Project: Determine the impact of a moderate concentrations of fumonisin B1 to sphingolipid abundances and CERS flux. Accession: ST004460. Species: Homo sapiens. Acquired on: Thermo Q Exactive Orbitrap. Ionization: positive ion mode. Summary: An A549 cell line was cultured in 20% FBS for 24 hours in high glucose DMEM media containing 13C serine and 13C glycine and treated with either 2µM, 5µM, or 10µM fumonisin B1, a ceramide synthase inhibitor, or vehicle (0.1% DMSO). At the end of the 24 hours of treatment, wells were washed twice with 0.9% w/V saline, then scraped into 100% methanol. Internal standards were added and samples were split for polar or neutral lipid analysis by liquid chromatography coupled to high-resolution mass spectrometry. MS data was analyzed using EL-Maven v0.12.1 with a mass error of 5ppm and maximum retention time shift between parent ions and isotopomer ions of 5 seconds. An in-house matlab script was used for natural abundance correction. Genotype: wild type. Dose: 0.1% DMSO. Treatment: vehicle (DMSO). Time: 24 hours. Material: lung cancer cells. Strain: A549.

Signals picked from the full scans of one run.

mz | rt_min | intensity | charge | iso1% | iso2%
371.316 | 12.50 | 4.6e5 | - | - | -
784.527 | 12.50 | 4.2e5 | - | - | -
551.551 | 12.50 | 4.1e5 | - | - | -
1898.932 | 12.50 | 3.3e5 | - | - | -
938.664 | 12.50 | 3.1e5 | 1 | 75 | -
1914.434 | 12.50 | 2.6e5 | - | - | -
1573.197 | 12.50 | 2.3e5 | - | - | -
1525.138 | 12.51 | 1.3e6 | 1 | 70 | 50
1587.202 | 12.51 | 6.0e5 | - | - | -
1504.166 | 12.51 | 4.1e5 | - | - | -
1565.230 | 12.51 | 3.4e5 | - | - | -
1462.124 | 12.51 | 3.1e5 | - | - | -
1491.159 | 12.51 | 2.8e5 | - | - | -
808.639 | 12.51 | 2.7e5 | - | - | -
1627.247 | 12.52 | 1.4e6 | - | - | -
655.566 | 12.52 | 1.1e6 | - | - | -
1598.208 | 12.52 | 7.2e5 | 1 | 105 | -
893.779 | 12.52 | 6.7e5 | 1 | 74 | -
800.108 | 12.52 | 3.9e5 | - | - | -
988.730 | 12.52 | 3.8e5 | - | - | -
1550.150 | 12.52 | 2.9e5 | - | - | -
842.603 | 12.52 | 2.9e5 | - | - | -
637.556 | 12.53 | 6.5e5 | 1 | 44 | -
1463.126 | 12.53 | 5.4e5 | - | - | -
1557.233 | 12.53 | 4.5e5 | 1 | 71 | -
1582.176 | 12.53 | 3.5e5 | - | - | -
793.631 | 12.53 | 3.4e5 | - | - | -
846.601 | 12.53 | 3.2e5 | - | - | -
1584.187 | 12.53 | 7.4e5 | 1 | 74 | -
1505.173 | 12.53 | 5.0e5 | - | - | -
1543.146 | 12.53 | 4.9e5 | 1 | 95 | 95
1528.157 | 12.53 | 3.6e5 | - | - | -
721.508 | 12.53 | 2.8e5 | - | - | -
1559.238 | 12.54 | 6.3e5 | - | - | -
1599.279 | 12.54 | 5.8e5 | 1 | 113 | 96
818.567 | 12.54 | 4.7e5 | - | - | -
1652.255 | 12.54 | 2.8e5 | - | - | -
656.570 | 12.55 | 5.6e5 | - | - | -
738.542 | 12.55 | 4.4e5 | 1 | 59 | -
1569.202 | 12.55 | 3.9e5 | - | - | -
604.539 | 12.55 | 2.3e5 | - | - | -
812.603 | 12.56 | 1.3e6 | - | - | -
872.771 | 12.56 | 8.9e5 | 1 | 59 | -
836.661 | 12.56 | 5.1e5 | - | - | -
819.375 | 12.56 | 3.6e5 | - | - | -
1583.182 | 12.56 | 3.1e5 | - | - | -
816.688 | 12.56 | 2.9e5 | - | - | -
832.584 | 12.56 | 2.7e5 | - | - | -
526.520 | 12.56 | 2.7e5 | - | - | -
751.525 | 12.56 | 2.6e5 | - | - | -
311.258 | 12.56 | 2.3e5 | - | - | -
1602.242 | 12.57 | 2.0e6 | 1 | 90 | 56
1561.195 | 12.57 | 1.2e6 | 1 | 72 | 44
589.481 | 12.57 | 7.5e5 | 1 | 43 | -
828.639 | 12.57 | 6.4e5 | - | - | -
840.708 | 12.57 | 2.8e5 | - | - | -
944.719 | 12.57 | 2.7e5 | - | - | -
719.543 | 12.57 | 2.5e5 | - | - | -
761.654 | 12.58 | 1.6e6 | 1 | 58 | 69
802.349 | 12.58 | 9.6e5 | 1 | 45 | -
794.569 | 12.59 | 1.8e6 | 1 | 55 | -
1586.201 | 12.59 | 6.5e5 | - | - | -
793.570 | 12.59 | 5.4e5 | - | - | -
844.621 | 12.59 | 4.5e5 | 1 | 70 | -
639.572 | 12.59 | 3.3e5 | - | - | -
802.574 | 12.59 | 3.1e5 | - | - | -
334.186 | 12.59 | 2.8e5 | - | - | -
705.582 | 12.59 | 2.0e5 | - | - | -
852.589 | 12.60 | 9.4e5 | 1 | 46 | -
927.742 | 12.60 | 8.7e5 | 1 | 72 | -
1628.257 | 12.60 | 6.7e5 | 1 | 70 | 51
489.416 | 12.60 | 4.4e5 | - | - | -
847.641 | 12.60 | 3.0e5 | - | - | -
877.653 | 12.60 | 2.9e5 | - | - | -
578.523 | 12.60 | 2.7e5 | - | - | -
782.285 | 12.60 | 2.7e5 | - | - | -
756.553 | 12.60 | 2.7e5 | - | - | -
806.599 | 12.60 | 2.6e5 | - | - | -
904.825 | 12.60 | 2.4e5 | - | - | -
800.644 | 12.60 | 2.1e5 | - | - | -
628.539 | 12.60 | 1.9e5 | - | - | -
820.587 | 12.60 | 4.0e5 | - | - | -
517.447 | 12.60 | 3.6e5 | - | - | -
321.174 | 12.60 | 3.0e5 | - | - | -
506.443 | 12.60 | 2.8e5 | - | - | -
783.608 | 12.60 | 2.7e5 | - | - | -
537.536 | 12.60 | 2.2e5 | - | - | -
1003.853 | 12.60 | 2.1e5 | - | - | -
833.703 | 12.61 | 1.0e6 | 1 | 44 | -
806.569 | 12.61 | 4.6e5 | - | - | -
831.665 | 12.61 | 4.2e5 | 1 | 51 | -
785.627 | 12.61 | 3.3e5 | - | - | -
869.701 | 12.61 | 2.6e5 | - | - | -
972.735 | 12.61 | 2.5e5 | - | - | -
959.884 | 12.61 | 2.1e5 | - | - | -
658.541 | 12.62 | 1.3e6 | 1 | 47 | -
1020.348 | 12.62 | 5.6e5 | 1 | 51 | -
378.212 | 12.62 | 2.9e5 | - | - | -
823.758 | 12.62 | 1.6e5 | - | - | -
886.631 | 12.63 | 8.2e5 | 1 | 57 | -
